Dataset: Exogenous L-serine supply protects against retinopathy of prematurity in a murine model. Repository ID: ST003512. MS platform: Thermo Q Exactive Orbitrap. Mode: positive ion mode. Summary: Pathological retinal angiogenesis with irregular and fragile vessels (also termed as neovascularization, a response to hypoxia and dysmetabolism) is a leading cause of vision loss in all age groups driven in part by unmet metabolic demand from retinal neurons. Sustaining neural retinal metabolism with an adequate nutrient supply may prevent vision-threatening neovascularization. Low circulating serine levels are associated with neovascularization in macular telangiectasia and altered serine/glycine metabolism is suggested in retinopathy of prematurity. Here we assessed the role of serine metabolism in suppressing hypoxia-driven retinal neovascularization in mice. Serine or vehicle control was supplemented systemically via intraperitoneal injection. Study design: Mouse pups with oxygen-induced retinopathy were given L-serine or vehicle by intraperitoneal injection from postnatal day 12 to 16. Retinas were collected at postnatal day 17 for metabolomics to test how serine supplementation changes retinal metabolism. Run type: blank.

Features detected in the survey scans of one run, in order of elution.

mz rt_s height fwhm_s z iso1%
283.045 787 2.5e4 11 - -
343.011 787 2.1e4 11 - -
305.026 787 1.9e4 11 - -
345.987 787 7.6e3 11 - -
222.024 787 6.7e3 37 - -
257.959 787 6.5e3 15 - -
124.937 787 6.3e3 21 - -
221.003 787 5.8e3 12 - -
175.107 787 5.7e3 16 - -
423.899 787 5.6e3 12 - -
185.990 788 3.3e4 19 - -
144.950 788 3.0e4 11 - -
283.957 788 1.6e4 19 - -
297.980 788 1.2e4 14 - -
299.969 788 1.2e4 18 - -
364.993 788 1.1e4 11 - -
115.087 788 1.0e4 16 - -
266.021 788 9.4e3 16 - -
141.066 788 8.7e3 92 - -
322.017 788 8.7e3 12 - -
299.931 788 7.2e3 16 - -
148.096 788 6.7e3 113 - -
113.071 789 3.8e4 11 - -
220.999 789 1.2e4 15 - -
185.114 789 1.1e4 8 - -
198.084 789 1.0e4 10 - -
343.933 789 8.5e3 16 - -
167.090 789 8.0e3 10 - -
201.964 789 7.2e3 12 - -
252.996 789 6.2e3 64 - -
189.159 789 6.0e3 52 - -
381.918 791 8.0e3 21 - -
283.966 791 7.7e3 16 - -
142.086 791 6.4e3 31 - -
143.030 791 6.3e3 12 - -
277.102 792 8.4e3 14 - -
87.045 794 3.9e4 10 - -
128.082 794 1.4e4 21 - -
145.014 795 2.9e4 12 - -
218.984 795 2.8e4 145 - -
